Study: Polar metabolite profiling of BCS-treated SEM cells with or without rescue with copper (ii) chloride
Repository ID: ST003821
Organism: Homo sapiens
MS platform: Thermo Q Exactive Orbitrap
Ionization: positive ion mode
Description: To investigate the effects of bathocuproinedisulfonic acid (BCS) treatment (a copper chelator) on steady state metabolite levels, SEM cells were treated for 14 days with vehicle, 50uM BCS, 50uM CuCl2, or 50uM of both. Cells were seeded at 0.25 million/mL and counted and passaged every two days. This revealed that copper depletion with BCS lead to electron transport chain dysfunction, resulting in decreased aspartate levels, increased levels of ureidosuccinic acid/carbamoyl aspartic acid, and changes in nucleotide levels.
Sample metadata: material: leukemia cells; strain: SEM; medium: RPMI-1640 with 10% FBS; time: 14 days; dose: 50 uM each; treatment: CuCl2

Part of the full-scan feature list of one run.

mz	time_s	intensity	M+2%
265.032	428	4.3e5	-
331.065	428	4.1e5	-
190.071	428	3.9e5	-
187.108	428	3.6e5	-
230.066	428	3.6e5	-
214.071	428	3.4e5	-
187.071	428	3.4e5	-
315.070	428	3.3e5	-
228.087	428	3.2e5	-
245.065	428	2.9e5	-
205.082	428	2.8e5	-
260.076	428	2.7e5	-
220.081	428	2.5e5	-
131.034	428	2.5e5	-
231.097	428	2.5e5	-
122.024	428	2.4e5	-
207.062	428	2.4e5	-
257.077	428	2.4e5	-
204.087	428	2.3e5	-
373.074	428	2.1e5	-
258.097	428	2.1e5	-
140.034	428	2.1e5	-
600.074	428	2.0e5	-
232.081	428	2.0e5	-
216.087	428	2.0e5	-
227.055	428	1.9e5	-
186.076	428	1.9e5	-
222.097	428	1.9e5	-
126.055	428	1.8e5	-
337.052	428	1.8e5	-
290.087	428	1.7e5	-
357.079	428	1.7e5	-
259.092	428	1.7e5	-
196.060	428	1.7e5	-
183.076	428	1.6e5	-
185.056	428	1.6e5	-
84.044	428	1.6e5	-
142.086	428	1.6e5	-
121.040	428	1.6e5	-
181.049	428	1.5e5	-
341.047	428	1.5e5	-
174.076	428	1.5e5	-
188.055	428	1.5e5	-
272.076	428	1.5e5	-
313.054	428	1.4e5	-
220.154	428	1.4e5	-
197.044	428	1.3e5	-
391.086	428	1.3e5	-
283.042	428	1.3e5	-
355.063	428	1.2e5	-
215.066	428	1.2e5	-
343.064	428	1.2e5	-
273.060	428	1.1e5	-
153.055	428	1.1e5	-
329.085	428	1.1e5	-
415.081	428	1.0e5	-
228.098	428	1.0e5	-
169.061	428	9.9e4	-
220.118	428	9.1e4	-
106.050	428	8.9e4	-
299.073	428	8.9e4	-
274.092	428	8.8e4	-
123.097	430	5.7e5	-
190.107	430	5.3e5	-
158.045	430	4.8e5	-
127.050	430	4.5e5	-
559.995	430	3.9e5	40
245.077	430	3.7e5	-
217.118	430	3.5e5	-
217.082	430	3.4e5	-
205.118	430	3.1e5	-
191.103	430	2.7e5	-
319.065	430	2.6e5	-
358.172	430	2.4e5	-
164.092	430	2.2e5	-
303.070	430	2.0e5	-
206.066	430	1.9e5	-
255.097	430	1.8e5	-
76.088	430	1.6e5	-
112.076	430	1.6e5	-
327.069	430	1.5e5	-
180.066	430	1.5e5	-
360.128	430	1.4e5	-
229.118	430	1.4e5	-
303.081	430	1.4e5	-
242.066	430	1.4e5	-
206.139	430	1.4e5	-
301.053	430	1.2e5	-
146.081	430	1.2e5	-
308.097	430	1.2e5	-
256.081	430	1.1e5	-
287.075	430	1.1e5	-
359.058	430	1.1e5	-
252.997	430	1.1e5	-
255.049	430	1.1e5	-
202.017	430	8.6e4	-
155.010	431	5.7e5	-
160.133	431	4.8e5	-
225.039	431	4.7e5	-
113.023	431	4.0e5	-
215.102	431	2.9e5	-
361.075	431	2.7e5	-
358.112	431	2.5e5	-
270.073	431	2.5e5	-
163.133	431	2.1e5	-
172.024	431	2.0e5	-
446.128	431	1.6e5	-
456.022	431	1.4e5	-
155.045	431	1.2e5	-
187.060	431	1.2e5	-
261.060	431	1.2e5	-
238.128	431	1.2e5	-
354.102	431	1.1e5	-
166.051	431	9.6e4	-
174.112	431	9.3e4	-
152.071	431	8.8e4	-
246.097	431	8.6e4	-
156.102	433	5.0e5	-
161.056	433	4.2e5	-
176.092	433	4.0e5	-
329.047	433	3.4e5	-
213.123	433	2.0e5	-
289.055	433	1.8e5	-
376.122	433	1.4e5	-
170.045	433	1.3e5	-
293.195	433	1.2e5	-
136.039	433	1.0e5	-
328.010	433	1.0e5	-
152.128	434	1.4e5	-
287.013	434	1.2e5	-
261.242	434	1.1e5	-
125.096	434	8.8e4	-
115.075	434	8.5e4	-
163.111	434	7.4e4	-
612.994	435	3.5e5	-
501.389	435	2.2e5	-
422.128	435	1.9e5	-
120.056	435	1.8e5	-
359.253	435	1.4e5	-
312.126	435	1.1e5	-
172.170	435	1.0e5	-
477.367	435	1.0e5	-
421.320	435	8.0e4	-
324.091	437	2.7e5	-
178.159	437	2.7e5	-
157.097	437	2.5e5	-
778.509	437	2.4e5	-
147.092	437	1.9e5	-
244.094	437	1.5e5	-
322.076	437	1.5e5	-
234.149	437	1.4e5	-
333.171	437	1.3e5	-
237.148	437	1.2e5	-
461.206	437	1.2e5	-
445.176	437	1.1e5	-
327.077	437	9.9e4	-
617.950	437	9.7e4	-
282.115	437	6.9e4	-
523.299	437	5.9e4	-
327.157	438	5.7e5	-
231.134	438	3.7e5	-
124.089	438	2.7e5	-
116.680	438	1.9e5	-
115.465	438	1.9e5	-
249.185	438	1.4e5	-
228.232	438	1.3e5	-
279.180	438	1.1e5	-
198.124	438	1.0e5	-
181.122	438	9.9e4	-
179.128	438	9.4e4	-
534.379	438	9.4e4	-
378.967	438	9.2e4	-
137.096	438	9.1e4	-
287.221	438	9.0e4	-
87.092	438	8.7e4	-
196.126	438	8.3e4	-
73.065	438	8.2e4	-
94.065	438	7.6e4	-
413.020	438	7.4e4	-
338.156	438	7.1e4	-
308.069	438	6.7e4	-
116.064	440	3.8e5	-
121.087	440	2.8e5	-
194.048	440	2.2e5	-
116.080	440	1.9e5	-
506.347	440	1.7e5	-
122.090	440	1.4e5	-
159.113	440	1.0e5	-
378.138	440	1.0e5	-
396.996	440	9.0e4	-
87.044	440	8.9e4	-
127.112	440	8.4e4	-
271.095	440	8.0e4	-
143.107	440	8.0e4	-
89.079	440	7.6e4	-
145.985	440	6.9e4	-
153.127	440	6.2e4	-
146.980	441	5.8e5	-
290.268	441	1.3e5	-
354.201	441	1.1e5	-
